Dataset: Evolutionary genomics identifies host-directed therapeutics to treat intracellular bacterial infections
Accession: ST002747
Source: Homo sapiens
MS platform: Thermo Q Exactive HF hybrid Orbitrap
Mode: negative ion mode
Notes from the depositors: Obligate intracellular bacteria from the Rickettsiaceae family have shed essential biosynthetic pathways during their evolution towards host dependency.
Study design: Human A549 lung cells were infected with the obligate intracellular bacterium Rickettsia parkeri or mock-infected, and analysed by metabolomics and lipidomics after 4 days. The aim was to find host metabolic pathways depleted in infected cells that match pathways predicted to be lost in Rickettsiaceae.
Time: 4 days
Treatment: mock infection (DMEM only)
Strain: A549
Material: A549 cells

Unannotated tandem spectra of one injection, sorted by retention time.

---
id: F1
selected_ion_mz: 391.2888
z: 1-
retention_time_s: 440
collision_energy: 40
peak_list:
  59.013: 100

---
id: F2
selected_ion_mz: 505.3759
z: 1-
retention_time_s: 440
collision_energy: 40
peak_list:
  59.013: 100
  301.777: 9
  445.355: 10

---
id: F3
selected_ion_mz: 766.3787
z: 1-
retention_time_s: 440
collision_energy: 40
peak_list:
  59.013: 100
  301.807: 10

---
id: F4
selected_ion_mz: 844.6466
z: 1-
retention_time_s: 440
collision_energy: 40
peak_list:
  59.013: 59
  78.958: 100
  152.996: 55
  206.078: 24
  281.251: 33
  283.263: 28
  301.806: 34
  339.325: 28
  367.359: 51
  392.179: 24
  407.221: 24
  426.207: 21
  503.218: 24
  506.166: 26
  596.272: 22
  600.941: 21
  645.266: 23
  757.578: 41
  844.639: 52

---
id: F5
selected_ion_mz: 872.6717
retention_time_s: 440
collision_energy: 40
peak_list:
  61.987: 100
  78.958: 31
  152.995: 7
  168.042: 4
  367.358: 8
  785.606: 6
  798.656: 9

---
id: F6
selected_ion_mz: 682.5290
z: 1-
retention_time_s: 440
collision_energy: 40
peak_list:
  59.013: 6
  61.987: 100
  301.785: 8

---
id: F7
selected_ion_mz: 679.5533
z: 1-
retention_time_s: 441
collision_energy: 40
peak_list:
  59.013: 100
  619.592: 5

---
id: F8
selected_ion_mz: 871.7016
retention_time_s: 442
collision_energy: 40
peak_list:
  61.987: 100
  78.958: 37
  168.042: 9
  797.656: 17

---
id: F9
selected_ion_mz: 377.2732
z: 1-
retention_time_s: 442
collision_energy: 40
peak_list:
  51.117: 19
  57.165: 16
  70.417: 20
  75.994: 18
  108.878: 17
  157.287: 18
  301.788: 100

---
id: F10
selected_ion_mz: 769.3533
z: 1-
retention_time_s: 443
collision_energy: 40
peak_list:
  61.987: 100
  301.801: 6

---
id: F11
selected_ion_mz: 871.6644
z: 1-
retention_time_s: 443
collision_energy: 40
peak_list:
  61.987: 100
  78.958: 45
  168.042: 9
  797.657: 19

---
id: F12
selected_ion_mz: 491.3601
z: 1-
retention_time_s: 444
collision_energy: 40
peak_list:
  78.079: 52
  85.084: 57
  89.981: 52
  214.983: 56
  218.044: 63
  301.795: 100

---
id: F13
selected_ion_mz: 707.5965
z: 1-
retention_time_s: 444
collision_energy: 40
peak_list:
  61.987: 100
  301.782: 5

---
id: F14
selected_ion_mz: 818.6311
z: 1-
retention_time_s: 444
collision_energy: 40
peak_list:
  75.963: 81
  164.952: 83
  291.154: 97
  389.000: 100

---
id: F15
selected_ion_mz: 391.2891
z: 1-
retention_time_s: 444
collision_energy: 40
peak_list:
  59.013: 100
  301.786: 4

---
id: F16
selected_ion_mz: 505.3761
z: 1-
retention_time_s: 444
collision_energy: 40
peak_list:
  59.013: 100
  301.768: 6
  301.809: 7
  445.353: 8

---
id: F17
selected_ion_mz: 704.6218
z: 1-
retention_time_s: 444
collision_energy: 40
peak_list:
  59.013: 79
  67.990: 5
  78.988: 5
  235.207: 6
  301.784: 24
  390.376: 25
  391.821: 6
  435.229: 6
  644.600: 100

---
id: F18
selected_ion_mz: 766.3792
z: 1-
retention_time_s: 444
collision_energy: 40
peak_list:
  59.013: 100
  101.392: 7
  142.563: 7
  167.484: 6
  342.774: 8

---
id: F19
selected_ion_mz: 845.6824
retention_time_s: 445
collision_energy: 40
peak_list:
  61.987: 100
  78.958: 73
  168.042: 16
  785.655: 37

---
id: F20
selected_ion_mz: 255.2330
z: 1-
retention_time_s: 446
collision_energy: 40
peak_list:
  63.807: 1
  255.233: 100

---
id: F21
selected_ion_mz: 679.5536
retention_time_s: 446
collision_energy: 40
peak_list:
  59.013: 100
  301.798: 7
  351.929: 5
  619.589: 11

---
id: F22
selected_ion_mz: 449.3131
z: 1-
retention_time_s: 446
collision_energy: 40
peak_list:
  173.048: 38
  301.767: 48
  301.809: 100
  411.084: 32

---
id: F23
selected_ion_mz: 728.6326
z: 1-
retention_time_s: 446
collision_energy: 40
peak_list:
  83.024: 100
  301.779: 5
  385.142: 4

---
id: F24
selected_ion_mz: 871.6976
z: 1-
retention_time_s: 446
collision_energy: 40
peak_list:
  61.987: 33
  78.958: 100
  168.042: 22
  797.655: 35
  811.672: 26

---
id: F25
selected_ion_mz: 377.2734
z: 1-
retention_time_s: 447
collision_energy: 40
peak_list:
  55.991: 39
  84.991: 37
  283.019: 44
  301.770: 100
  301.809: 86

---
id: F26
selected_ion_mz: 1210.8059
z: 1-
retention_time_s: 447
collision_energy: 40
peak_list:
  89.023: 10
  101.023: 18
  113.024: 11
  161.045: 12
  221.067: 15
  301.785: 10
  691.619: 7
  726.740: 7
  826.679: 11
  1150.786: 100
  1201.306: 7

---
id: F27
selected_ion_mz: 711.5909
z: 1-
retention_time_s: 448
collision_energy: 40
peak_list:
  61.987: 100

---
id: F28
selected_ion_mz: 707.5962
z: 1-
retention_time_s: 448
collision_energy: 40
peak_list:
  61.987: 100

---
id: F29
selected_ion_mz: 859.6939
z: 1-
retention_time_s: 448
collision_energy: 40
peak_list:
  78.958: 100
  168.042: 28
  785.654: 61

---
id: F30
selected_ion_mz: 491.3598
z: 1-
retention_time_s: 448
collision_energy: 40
peak_list:
  61.905: 45
  215.826: 62
  301.768: 44
  301.802: 100
  386.688: 41

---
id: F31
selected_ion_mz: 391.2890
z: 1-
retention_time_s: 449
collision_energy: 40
peak_list:
  59.013: 100

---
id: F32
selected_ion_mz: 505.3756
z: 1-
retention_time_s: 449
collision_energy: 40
peak_list:
  59.013: 100
  301.776: 9
  301.819: 4
  445.353: 5

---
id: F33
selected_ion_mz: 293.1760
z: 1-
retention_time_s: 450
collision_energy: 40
peak_list:
  71.013: 7
  96.959: 5
  136.088: 19
  177.091: 8
  192.115: 22
  193.159: 39
  205.122: 4
  220.146: 51
  221.154: 100
  236.105: 75
  249.185: 15
  293.176: 33

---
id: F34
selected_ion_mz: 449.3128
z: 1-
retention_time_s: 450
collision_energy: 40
peak_list:
  52.497: 23
  71.642: 18
  93.661: 25
  157.548: 19
  171.225: 22
  202.686: 25
  301.799: 100
  411.277: 23

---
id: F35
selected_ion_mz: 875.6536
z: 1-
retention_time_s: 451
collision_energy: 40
peak_list:
  61.987: 100
  78.958: 31
  168.042: 6
  301.780: 8
  815.663: 10

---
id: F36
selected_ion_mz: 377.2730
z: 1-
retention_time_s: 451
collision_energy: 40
peak_list:
  63.504: 33
  84.551: 33
  137.725: 35
  211.725: 37
  301.771: 100
  301.812: 89
  323.028: 45

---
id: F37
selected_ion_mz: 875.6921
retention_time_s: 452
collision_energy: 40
peak_list:
  61.987: 100
  78.958: 57
  168.042: 13
  815.666: 23

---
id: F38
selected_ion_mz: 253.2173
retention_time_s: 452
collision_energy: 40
peak_list:
  231.272: 1
  253.217: 100

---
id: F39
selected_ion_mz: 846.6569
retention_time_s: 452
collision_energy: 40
peak_list:
  78.958: 77
  135.947: 8
  168.043: 19
  281.248: 10
  301.782: 41
  309.280: 38
  337.311: 100
  786.642: 81

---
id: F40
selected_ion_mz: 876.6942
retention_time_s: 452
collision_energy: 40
peak_list:
  61.987: 100
  78.958: 59
  168.042: 14
  816.669: 26

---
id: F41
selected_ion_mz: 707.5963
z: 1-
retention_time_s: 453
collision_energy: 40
peak_list:
  61.987: 100

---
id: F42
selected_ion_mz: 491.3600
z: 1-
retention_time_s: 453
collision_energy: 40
peak_list:
  134.864: 62
  216.230: 76
  281.073: 67
  282.173: 59
  297.135: 68
  301.773: 88
  301.806: 100
  408.239: 62

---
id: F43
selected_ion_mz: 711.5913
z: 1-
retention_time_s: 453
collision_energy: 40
peak_list:
  59.012: 24
  61.987: 100
  102.950: 5
  218.924: 5
  301.801: 6
  465.692: 5
  547.806: 5
  664.548: 5

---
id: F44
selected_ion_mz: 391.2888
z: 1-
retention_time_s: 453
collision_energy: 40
peak_list:
  59.013: 100

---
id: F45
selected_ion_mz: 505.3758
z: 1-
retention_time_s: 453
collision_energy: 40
peak_list:
  59.013: 100
  301.805: 5
  445.355: 6

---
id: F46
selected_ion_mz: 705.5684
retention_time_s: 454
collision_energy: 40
peak_list:
  59.013: 100
  68.995: 11
  112.985: 7
  189.069: 4
  301.781: 16
  390.374: 5
  391.378: 5
  627.518: 6
  645.607: 40

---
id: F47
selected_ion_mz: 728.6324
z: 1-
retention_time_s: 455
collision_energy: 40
peak_list:
  83.024: 100
  281.250: 5
  301.144: 4
  301.758: 5
  301.792: 19
  379.209: 4
  646.471: 5

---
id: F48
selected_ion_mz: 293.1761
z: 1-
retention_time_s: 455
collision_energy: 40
peak_list:
  71.013: 8
  96.959: 10
  136.088: 19
  177.091: 5
  192.115: 17
  193.159: 39
  205.123: 8
  220.147: 51
  221.154: 100
  236.105: 75
  249.186: 10
  293.177: 31

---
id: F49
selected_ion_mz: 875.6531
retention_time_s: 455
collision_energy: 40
peak_list:
  61.987: 79
  78.958: 100
  168.042: 22
  815.667: 41

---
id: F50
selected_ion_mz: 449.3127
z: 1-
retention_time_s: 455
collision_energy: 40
peak_list:
  145.983: 71
  301.773: 94
  301.807: 96
  338.124: 100

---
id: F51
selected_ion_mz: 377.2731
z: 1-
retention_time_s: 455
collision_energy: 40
peak_list:
  157.958: 35
  223.871: 35
  286.027: 34
  301.772: 100
  301.815: 53

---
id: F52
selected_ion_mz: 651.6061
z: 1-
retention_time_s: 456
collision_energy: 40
peak_list:
  59.013: 100
  60.030: 4
  65.982: 4
  68.931: 4
  205.012: 4
  301.779: 15
  325.322: 13
  422.168: 5
  436.075: 4
  591.585: 22

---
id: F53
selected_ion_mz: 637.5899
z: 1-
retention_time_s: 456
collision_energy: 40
peak_list:
  259.289: 100
  274.876: 89
  286.151: 79
  301.805: 94
  370.087: 80
  505.321: 94
  577.562: 78

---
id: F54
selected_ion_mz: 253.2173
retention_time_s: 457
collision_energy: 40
peak_list:
  104.004: 1
  253.217: 100

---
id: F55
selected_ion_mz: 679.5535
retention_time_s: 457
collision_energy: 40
peak_list:
  59.013: 100
  301.799: 10
  306.195: 7
  423.767: 9
  501.453: 8
  619.590: 15
  676.916: 8

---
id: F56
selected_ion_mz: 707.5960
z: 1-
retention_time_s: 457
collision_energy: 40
peak_list:
  61.987: 100

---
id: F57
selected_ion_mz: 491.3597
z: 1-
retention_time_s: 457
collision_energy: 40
peak_list:
  56.338: 85
  134.667: 81
  301.779: 100

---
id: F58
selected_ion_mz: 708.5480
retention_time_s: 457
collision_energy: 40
peak_list:
  61.987: 100

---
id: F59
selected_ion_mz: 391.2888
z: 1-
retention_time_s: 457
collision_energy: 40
peak_list:
  59.013: 100
  301.790: 5

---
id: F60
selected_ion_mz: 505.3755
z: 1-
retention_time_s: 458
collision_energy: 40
peak_list:
  59.013: 100
  301.803: 6
  445.357: 5

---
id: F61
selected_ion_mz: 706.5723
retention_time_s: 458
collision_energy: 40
peak_list:
  59.013: 100
  68.995: 10
  222.091: 6
  301.782: 10
  365.199: 7
  646.606: 23

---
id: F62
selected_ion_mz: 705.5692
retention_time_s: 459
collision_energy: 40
peak_list:
  59.013: 100
  68.995: 6
  391.376: 6
  645.609: 25

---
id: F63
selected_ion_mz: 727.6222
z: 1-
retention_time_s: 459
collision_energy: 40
peak_list:
  61.987: 100
  301.794: 6
